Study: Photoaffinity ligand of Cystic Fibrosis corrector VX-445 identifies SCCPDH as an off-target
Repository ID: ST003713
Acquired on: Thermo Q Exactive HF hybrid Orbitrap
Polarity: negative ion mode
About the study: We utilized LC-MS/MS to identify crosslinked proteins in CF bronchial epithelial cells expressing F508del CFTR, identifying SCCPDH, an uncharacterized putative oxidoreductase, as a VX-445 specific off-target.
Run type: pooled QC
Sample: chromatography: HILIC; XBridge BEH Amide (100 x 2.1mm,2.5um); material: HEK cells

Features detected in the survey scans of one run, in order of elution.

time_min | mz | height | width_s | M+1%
0.02 | 232.764 | 1.2e5 | 2 | -
0.02 | 230.766 | 8.3e4 | 2 | -
0.02 | 234.761 | 7.4e4 | 2 | -
0.02 | 224.909 | 7.2e4 | 2 | -
0.03 | 207.918 | 1.1e5 | 4 | -
0.03 | 100.953 | 2.6e4 | 4 | -
0.03 | 144.943 | 1.0e5 | 6 | -
0.03 | 353.849 | 8.2e4 | 3 | -
0.03 | 192.928 | 7.2e4 | 1 | -
0.03 | 100.905 | 5.2e4 | 3 | -
0.03 | 163.928 | 3.6e4 | 3 | -
0.03 | 307.856 | 6.6e4 | 3 | -
0.03 | 100.904 | 3.6e4 | 3 | -
0.03 | 481.792 | 2.7e4 | 3 | -
0.04 | 334.863 | 1.4e5 | 3 | -
0.04 | 554.719 | 8.9e4 | 3 | -
0.04 | 191.931 | 8.1e4 | 5 | -
0.04 | 308.864 | 6.9e4 | 3 | -
0.04 | 480.794 | 4.5e4 | 3 | -
0.04 | 340.854 | 4.1e4 | 3 | -
0.04 | 324.835 | 2.9e4 | 3 | -
0.04 | 488.767 | 2.6e4 | 10 | -
0.04 | 326.830 | 2.0e5 | 3 | 5
0.04 | 189.931 | 7.0e4 | 5 | -
0.04 | 628.720 | 5.0e4 | 3 | 24
0.04 | 145.941 | 4.6e4 | 5 | -
0.04 | 310.860 | 2.8e4 | 4 | -
0.05 | 486.766 | 1.1e5 | 7 | -
0.05 | 335.862 | 7.3e4 | 3 | -
0.05 | 191.928 | 5.5e4 | 4 | -
0.05 | 586.691 | 4.2e4 | 4 | -
0.05 | 476.776 | 4.1e4 | 6 | -
0.05 | 732.622 | 3.3e4 | 4 | -
0.05 | 316.801 | 3.3e4 | 4 | -
0.05 | 192.932 | 3.2e4 | 5 | -
0.05 | 358.846 | 3.0e4 | 10 | -
0.06 | 106.040 | 1.4e5 | 2 | -
0.11 | 106.041 | 1.2e5 | 3 | -
0.20 | 106.040 | 9.1e4 | 2 | -
0.25 | 106.041 | 1.7e5 | 1 | -
0.31 | 106.040 | 1.2e5 | 2 | -
0.37 | 164.835 | 4.2e4 | 56 | -
0.37 | 106.041 | 1.8e5 | 1 | -
0.41 | 162.838 | 1.3e5 | 58 | -
0.43 | 106.040 | 2.0e5 | 1 | -
0.45 | 106.040 | 8.9e4 | 2 | -
0.52 | 160.841 | 1.3e5 | 58 | -
0.53 | 106.041 | 1.4e5 | 2 | -
0.60 | 106.040 | 1.2e5 | 1 | -
0.77 | 192.928 | 6.5e4 | 68 | -
0.77 | 115.920 | 5.0e4 | 49 | -
0.78 | 106.041 | 2.5e5 | 2 | -
0.84 | 173.926 | 3.3e4 | 52 | -
0.84 | 117.928 | 3.2e4 | 68 | -
0.98 | 106.041 | 1.9e5 | 1 | -
1.01 | 106.040 | 1.7e5 | 1 | -
1.03 | 106.041 | 1.8e5 | 1 | -
1.04 | 132.867 | 2.4e5 | 13 | -
1.05 | 106.041 | 1.7e5 | 2 | -
1.14 | 144.964 | 2.4e4 | 4 | -
1.14 | 106.040 | 1.3e5 | 1 | -
1.16 | 489.278 | 9.4e4 | 5 | 32
1.18 | 589.062 | 5.7e4 | 4 | 26
1.18 | 485.069 | 1.4e5 | 3 | -
1.18 | 603.115 | 3.8e4 | 4 | 33
1.19 | 825.109 | 5.1e4 | 4 | 45
1.19 | 557.109 | 3.0e4 | 4 | -
1.19 | 447.092 | 2.9e4 | 4 | -
1.19 | 387.097 | 1.4e5 | 4 | -
1.19 | 403.066 | 7.4e4 | 4 | -
1.19 | 150.012 | 2.8e4 | 4 | -
1.19 | 304.987 | 2.5e4 | 8 | -
1.20 | 473.283 | 5.8e4 | 5 | 35
1.20 | 151.006 | 4.5e4 | 4 | -
1.20 | 331.044 | 3.5e4 | 4 | -
1.20 | 289.012 | 2.6e4 | 19 | -
1.20 | 507.121 | 2.2e5 | 4 | 33
1.20 | 433.103 | 1.6e5 | 4 | 21
1.20 | 150.008 | 6.3e4 | 5 | -
1.20 | 211.046 | 6.1e4 | 4 | -
1.20 | 330.046 | 4.7e4 | 3 | -
1.20 | 307.195 | 2.7e4 | 4 | -
1.20 | 657.140 | 2.6e4 | 4 | -
1.20 | 486.070 | 2.5e4 | 4 | -
1.20 | 420.050 | 7.3e4 | 6 | -
1.20 | 421.226 | 5.0e4 | 4 | -
1.20 | 388.096 | 4.1e4 | 3 | -
1.20 | 687.132 | 3.7e4 | 4 | -
1.21 | 359.084 | 1.6e5 | 4 | 17
1.21 | 804.199 | 1.5e5 | 4 | 65
1.21 | 596.228 | 8.0e4 | 3 | 28
1.21 | 509.101 | 8.0e4 | 4 | -
1.21 | 495.049 | 4.4e4 | 4 | -
1.21 | 92.022 | 3.9e4 | 4 | -
1.21 | 389.094 | 2.6e4 | 4 | -
1.21 | 506.051 | 2.4e4 | 6 | -
1.21 | 196.996 | 1.6e5 | 3 | -
1.21 | 493.070 | 1.6e5 | 5 | 35
1.21 | 507.031 | 1.5e5 | 8 | -
1.21 | 655.069 | 6.0e4 | 4 | 50
